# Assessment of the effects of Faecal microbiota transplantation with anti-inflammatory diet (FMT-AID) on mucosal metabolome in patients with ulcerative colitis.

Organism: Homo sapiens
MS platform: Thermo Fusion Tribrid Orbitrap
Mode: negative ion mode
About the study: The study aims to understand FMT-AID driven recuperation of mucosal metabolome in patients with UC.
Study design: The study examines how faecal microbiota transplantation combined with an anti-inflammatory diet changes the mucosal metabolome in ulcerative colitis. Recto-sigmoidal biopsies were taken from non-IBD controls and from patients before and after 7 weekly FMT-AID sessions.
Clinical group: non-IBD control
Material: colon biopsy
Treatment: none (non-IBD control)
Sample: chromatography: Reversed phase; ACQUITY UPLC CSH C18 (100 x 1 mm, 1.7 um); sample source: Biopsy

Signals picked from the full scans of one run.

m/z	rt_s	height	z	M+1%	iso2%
135.082	667	2.2e4	-	-	-
452.391	667	2.1e4	-	-	-
468.183	667	2.0e4	-	-	-
806.502	667	1.5e4	-	-	-
283.264	667	1.5e4	-	-	-
820.518	667	1.4e4	-	-	-
135.084	667	1.0e4	-	-	-
581.499	667	9.9e3	-	-	-
429.180	667	8.1e3	-	-	-
199.098	667	7.4e3	-	-	-
947.612	669	8.4e4	1	54	-
271.228	669	7.1e4	-	-	-
113.069	669	1.9e4	-	-	-
973.628	669	1.4e4	-	-	-
313.275	669	1.4e4	-	-	-
513.322	670	4.8e4	-	-	-
299.031	670	4.3e4	-	-	-
552.204	670	4.1e4	-	-	-
368.281	670	3.1e4	-	-	-
653.406	670	2.4e4	-	-	-
452.304	670	2.4e4	-	-	-
130.929	670	1.1e4	-	-	-
263.165	670	7.4e3	-	-	-
381.174	672	4.4e4	-	-	-
424.284	672	3.3e4	-	-	-
423.348	672	2.2e4	-	-	-
512.337	672	1.2e4	-	-	-
130.947	672	9.8e3	-	-	-
393.278	674	7.8e4	1	23	29
701.428	674	6.9e4	-	-	-
655.422	674	5.8e4	-	-	-
746.514	674	3.9e4	-	-	-
299.202	674	1.5e4	-	-	-
227.048	674	1.0e4	-	-	-
307.159	674	7.7e3	-	-	-
556.318	676	5.7e4	-	-	-
741.434	676	4.1e4	1	44	-
652.293	676	2.5e4	-	-	-
598.336	676	2.1e4	-	-	-
558.314	676	1.9e4	-	-	-
342.265	676	1.7e4	-	-	-
638.277	676	1.2e4	-	-	-
467.314	676	1.1e4	-	-	-
550.351	676	9.7e3	-	-	-
135.031	676	7.2e3	-	-	-
731.405	677	8.6e4	1	45	28
448.284	677	7.9e4	1	22	-
77.270	677	6.1e4	-	-	-
506.325	677	3.0e4	-	-	-
77.381	677	2.5e4	-	-	-
758.424	677	2.3e4	-	-	-
566.194	677	1.4e4	-	-	-
375.185	677	1.1e4	-	-	-
478.176	679	4.8e4	-	-	-
999.644	679	3.5e4	-	-	-
479.318	679	2.0e4	-	-	-
478.327	679	1.6e4	-	-	-
311.228	679	8.0e3	-	-	-
578.219	681	7.9e4	1	28	-
173.538	681	5.6e4	-	-	-
957.596	681	4.9e4	-	-	-
608.252	681	3.2e4	-	-	-
119.573	681	2.3e4	-	-	-
431.190	681	1.3e4	-	-	-
119.575	681	1.1e4	-	-	-
614.269	681	1.1e4	-	-	-
321.211	681	9.8e3	-	-	-
361.215	683	3.0e4	-	-	-
478.417	683	1.6e4	-	-	-
462.299	683	1.4e4	-	-	-
325.175	683	1.3e4	-	-	-
616.362	685	3.2e4	-	-	-
344.281	685	3.0e4	-	-	-
90.995	685	2.7e4	-	-	-
434.304	685	1.2e4	-	-	-
240.081	685	8.3e3	-	-	-
327.291	686	4.1e4	-	-	-
436.388	686	3.5e4	-	-	-
915.586	686	2.6e4	-	-	-
622.334	686	8.8e3	-	-	-
436.298	688	7.2e4	-	-	-
436.306	688	3.9e4	-	-	-
227.202	688	1.9e4	-	-	-
973.797	688	1.8e4	1	79	-
433.874	688	1.8e4	-	-	-
438.713	688	1.4e4	-	-	-
138.020	688	7.8e3	-	-	-
536.209	690	8.7e4	1	30	-
873.575	690	8.3e4	1	45	-
325.217	690	4.0e4	-	-	-
401.143	690	3.4e4	-	-	-
566.242	690	3.0e4	1	30	-
109.071	690	2.6e4	-	-	-
257.228	690	2.0e4	-	-	-
409.272	690	1.8e4	-	-	-
369.205	690	1.8e4	-	-	-
488.151	690	1.6e4	-	-	-
347.223	690	1.5e4	-	-	-
572.258	690	1.3e4	-	-	-
109.072	690	1.2e4	-	-	-
762.476	690	1.1e4	-	-	-
436.266	692	7.5e4	-	-	-
431.175	692	2.1e4	-	-	-
400.343	692	1.6e4	-	-	-
310.178	692	1.1e4	-	-	-
748.460	692	1.1e4	-	-	-
277.217	693	4.2e4	-	-	-
534.281	693	2.3e4	-	-	-
508.341	693	2.3e4	-	-	-
556.363	693	2.0e4	-	-	-
326.270	693	1.9e4	-	-	-
439.283	693	1.8e4	-	-	-
516.346	693	1.2e4	-	-	-
283.138	693	9.5e3	-	-	-
339.212	693	9.5e3	-	-	-
114.056	693	7.0e3	-	-	-
392.208	695	2.8e4	-	-	-
728.561	695	2.3e4	-	-	-
450.271	695	1.8e4	-	-	-
743.543	695	1.5e4	-	-	-
741.528	695	1.3e4	-	-	-
800.545	695	1.1e4	-	-	-
724.519	695	8.5e3	-	-	-
550.352	697	7.6e4	1	26	-
668.457	697	4.6e4	-	-	-
599.501	697	3.1e4	-	-	-
767.543	697	3.1e4	-	-	-
506.287	697	2.8e4	-	-	-
265.157	697	2.3e4	-	-	-
325.175	697	2.1e4	-	-	-
580.495	697	1.8e4	-	-	-
311.158	697	1.8e4	-	-	-
325.251	697	1.0e4	-	-	-
605.443	697	9.7e3	-	-	-
443.248	699	3.8e4	-	-	-
129.936	699	2.1e4	-	-	-
750.528	699	1.7e4	-	-	-
568.495	699	1.6e4	-	-	-
832.609	699	1.6e4	-	-	-
232.932	699	1.0e4	-	-	-
477.282	699	8.0e3	-	-	-
580.362	701	3.9e4	-	-	-
370.296	701	3.5e4	-	-	-
462.324	701	2.1e4	-	-	-
503.214	701	8.8e3	-	-	-
295.138	701	8.5e3	-	-	-
562.224	702	3.8e4	-	-	-
467.278	702	2.3e4	-	-	-
598.274	702	1.7e4	-	-	-
429.286	702	1.6e4	-	-	-
155.002	702	1.4e4	-	-	-
353.179	702	1.2e4	-	-	-
765.528	702	1.1e4	-	-	-
575.482	702	8.9e3	-	-	-
572.482	704	7.9e4	1	37	-
766.540	704	7.0e4	-	-	-
494.325	704	6.2e4	1	24	-
592.257	704	4.9e4	1	25	-
462.280	704	4.7e4	-	-	-
249.153	704	2.0e4	-	-	-
538.352	704	1.5e4	-	-	-
462.329	704	1.4e4	-	-	-
115.574	704	1.4e4	-	-	-
600.504	704	1.2e4	-	-	-
183.030	704	8.1e3	-	-	-
169.087	704	8.1e3	-	-	-
492.310	706	8.6e4	1	23	-
309.175	706	6.4e4	-	-	-
412.192	706	4.8e4	-	-	-
353.143	706	3.4e4	-	-	-
353.306	706	1.3e4	-	-	-
311.231	706	1.1e4	-	-	-
353.201	708	3.3e4	-	-	-
253.217	708	2.2e4	-	-	-
297.163	708	7.5e3	-	-	-
307.159	708	7.4e3	-	-	-
571.289	709	7.8e4	1	29	-
341.179	709	4.2e4	1	22	-
548.298	709	3.0e4	1	31	-
160.977	709	2.6e4	-	-	-
574.423	709	2.2e4	-	-	-
598.308	709	2.0e4	-	-	-
291.164	709	1.5e4	-	-	-
174.960	709	1.4e4	-	-	-
719.274	709	1.4e4	-	-	-
312.973	709	1.3e4	-	-	-
355.195	709	1.2e4	-	-	-
660.245	709	1.2e4	-	-	-
601.327	709	1.1e4	-	-	-
289.148	709	1.0e4	-	-	-
642.363	709	1.0e4	-	-	-
88.040	709	9.8e3	-	-	-
159.103	709	8.0e3	-	-	-
596.293	709	7.9e3	-	-	-
207.012	711	4.7e4	-	-	-
173.538	711	4.6e4	-	-	-
393.241	711	1.7e4	-	-	-
288.937	711	1.2e4	-	-	-
259.036	711	1.1e4	-	-	-
305.918	711	9.7e3	-	-	-
620.355	711	8.4e3	-	-	-
322.887	713	4.8e4	-	-	-
148.919	713	4.2e4	-	-	-
365.141	713	2.5e4	-	-	-
441.127	713	1.9e4	-	-	-
115.923	713	1.9e4	-	-	-
391.262	713	1.7e4	-	-	-
621.306	713	1.5e4	-	-	-
325.148	713	1.3e4	-	-	-
393.172	715	6.1e4	1	22	-
525.303	715	5.1e4	-	-	-
600.324	715	4.9e4	-	-	-
102.933	715	4.0e4	-	-	-
518.287	715	3.4e4	-	-	-
390.874	715	3.0e4	-	-	-
407.188	715	2.8e4	-	-	-
148.939	715	2.3e4	-	-	-
226.966	715	1.9e4	-	-	-
172.991	715	1.8e4	-	-	-
281.143	715	1.3e4	-	-	-
308.907	715	1.0e4	-	-	-
196.922	715	9.9e3	-	-	-
102.932	717	7.5e4	-	-	-
379.156	717	7.1e4	1	20	-
597.305	717	6.7e4	-	-	-
419.240	717	2.8e4	-	-	-
179.071	717	2.7e4	-	-	-
302.634	717	2.5e4	2	34	-
324.882	717	2.1e4	-	-	-
333.135	717	1.8e4	-	-	-
455.143	717	1.6e4	-	-	-
260.028	717	1.6e4	-	-	-
580.257	717	1.3e4	-	-	-
510.253	717	1.2e4	-	-	-
259.020	717	1.2e4	-	-	-
532.303	717	1.0e4	-	-	-
243.033	717	9.1e3	-	-	-
388.874	717	8.5e3	-	-	-
372.902	718	9.2e4	-	-	-
154.933	718	7.6e4	-	-	-
194.906	718	3.5e4	-	-	-
91.013	718	3.0e4	-	-	-
262.912	718	2.5e4	-	-	-
327.016	718	2.4e4	-	-	-
409.236	718	2.2e4	-	-	-
172.958	718	2.1e4	-	-	-
112.940	718	1.7e4	-	-	-
134.922	718	1.5e4	-	-	-
332.877	718	1.3e4	-	-	-
197.009	718	1.3e4	-	-	-
434.872	718	1.3e4	-	-	-
535.311	718	1.2e4	-	-	-
392.870	718	1.2e4	-	-	-
396.868	718	1.2e4	-	-	-
550.315	718	1.1e4	-	-	-
174.982	718	1.0e4	-	-	-
447.144	718	9.9e3	-	-	-
198.923	720	9.8e4	-	-	-
117.919	720	7.2e4	-	-	-
194.924	720	7.2e4	-	-	-
260.916	720	6.4e4	-	-	-
266.910	720	6.2e4	-	-	-
136.872	720	5.8e4	-	-	-
133.923	720	5.4e4	-	-	-
200.920	720	5.3e4	-	-	-
188.894	720	4.9e4	-	-	-
156.930	720	4.7e4	-	-	-
328.904	720	4.3e4	-	-	-
190.891	720	3.9e4	-	-	-
202.918	720	3.7e4	-	-	-
260.902	720	3.4e4	-	-	-
328.881	720	3.1e4	-	-	-
110.943	720	3.1e4	-	-	-
146.901	720	3.0e4	-	-	-
144.904	720	3.0e4	-	-	-
158.928	720	2.9e4	-	-	-
334.898	720	2.7e4	-	-	-
268.907	720	2.7e4	-	-	-
182.859	720	2.6e4	-	-	-
138.869	720	2.6e4	-	-	-
270.906	720	2.4e4	-	-	-
130.929	720	2.4e4	-	-	-
256.881	720	2.1e4	-	-	-
330.878	720	2.0e4	-	-	-
458.862	720	1.9e4	-	-	-
100.926	720	1.8e4	-	-	-
100.945	720	1.8e4	-	-	-
402.885	720	1.8e4	-	-	-
130.961	720	1.7e4	-	-	-
115.934	720	1.6e4	-	-	-
184.858	720	1.6e4	-	-	-
156.996	720	1.5e4	-	-	-
500.278	720	1.5e4	-	-	-
114.939	720	1.5e4	-	-	-
336.895	720	1.3e4	-	-	-
257.919	720	1.2e4	-	-	-
117.936	720	1.1e4	-	-	-
244.948	720	1.1e4	-	-	-
148.900	720	9.4e3	-	-	-
398.887	720	9.1e3	-	-	-
338.893	720	8.8e3	-	-	-
180.862	722	8.1e4	-	-	-
168.836	722	7.3e4	-	-	-
178.865	722	6.7e4	-	-	-
172.830	722	6.3e4	-	-	-
440.889	722	5.7e4	-	-	-
134.875	722	4.9e4	-	-	-
315.127	722	2.8e4	-	-	-
287.612	722	2.5e4	-	-	-
174.829	722	2.3e4	-	-	-
258.878	722	2.2e4	-	-	-
506.197	722	1.9e4	-	-	-
182.861	722	1.9e4	-	-	-
138.871	722	1.7e4	-	-	-
474.192	722	1.2e4	-	-	-
104.929	722	1.1e4	-	-	-
213.964	722	1.0e4	-	-	-
176.826	722	9.5e3	-	-	-
238.078	724	2.4e4	-	-	-
172.832	724	2.2e4	-	-	-
130.947	724	2.1e4	-	-	-
115.923	724	2.0e4	-	-	-
100.922	724	1.6e4	-	-	-
115.907	724	1.5e4	-	-	-
502.859	724	1.3e4	-	-	-
166.998	724	1.3e4	-	-	-
174.827	724	1.3e4	-	-	-
374.245	724	1.2e4	-	-	-
414.890	724	1.1e4	-	-	-
83.931	724	1.0e4	-	-	-
266.919	724	1.0e4	-	-	-
218.973	724	9.8e3	-	-	-
295.228	724	8.2e3	-	-	-
460.857	724	7.8e3	-	-	-
259.934	725	2.0e4	-	-	-
330.899	725	1.6e4	-	-	-
112.972	725	1.4e4	-	-	-
182.900	725	1.4e4	-	-	-
130.942	725	1.4e4	-	-	-
248.073	725	1.3e4	-	-	-
159.947	725	1.3e4	-	-	-
68.996	725	1.1e4	-	-	-
246.075	727	6.9e4	2	24	-
267.044	727	6.2e4	-	-	-
154.974	727	6.1e4	-	-	-
244.972	727	5.4e4	-	-	-
231.052	727	5.3e4	2	29	-
185.038	727	3.6e4	-	-	-
166.994	727	3.3e4	-	-	-
203.499	727	2.5e4	-	-	-
396.891	727	2.2e4	-	-	-
328.890	727	2.1e4	-	-	-
204.957	727	2.1e4	-	-	-
102.938	727	1.8e4	-	-	-
100.935	727	1.6e4	-	-	-
136.894	727	1.6e4	-	-	-
311.935	727	1.4e4	-	-	-
246.937	727	1.4e4	-	-	-
644.852	727	1.3e4	-	-	-
233.067	727	1.2e4	-	-	-
316.135	727	1.1e4	-	-	-
396.877	727	1.0e4	-	-	-
282.029	727	9.7e3	-	-	-
318.875	727	9.5e3	-	-	-
395.909	727	7.5e3	-	-	-
192.993	729	5.6e4	-	-	-
446.906	729	5.2e4	-	-	-
266.036	729	4.7e4	-	-	-
508.876	729	4.1e4	-	-	-
270.971	729	3.9e4	-	-	-
242.976	729	3.4e4	-	-	-
224.062	729	2.3e4	-	-	-
240.075	729	1.6e4	-	-	-
294.885	729	1.5e4	-	-	-
266.053	729	1.4e4	-	-	-
323.125	729	1.3e4	-	-	-
246.062	729	1.2e4	-	-	-
526.849	729	1.1e4	-	-	-
251.031	729	1.1e4	-	-	-
334.907	729	1.0e4	-	-	-
250.888	729	9.9e3	-	-	-
334.969	729	8.5e3	-	-	-
241.012	729	8.1e3	-	-	-
198.932	731	4.9e4	-	-	-
384.936	731	3.0e4	-	-	-
266.018	731	2.3e4	-	-	-
294.954	731	2.1e4	-	-	-
112.051	731	2.0e4	-	-	-
202.961	731	1.4e4	-	-	-
302.899	731	1.4e4	-	-	-
216.977	731	1.3e4	-	-	-
430.860	731	1.2e4	-	-	-
498.848	731	1.1e4	-	-	-
236.026	731	1.1e4	-	-	-
259.010	731	1.1e4	-	-	-
174.930	731	1.0e4	-	-	-
164.998	731	9.8e3	-	-	-
203.995	731	9.7e3	-	-	-
208.922	731	9.3e3	-	-	-
296.617	731	8.8e3	-	-	-
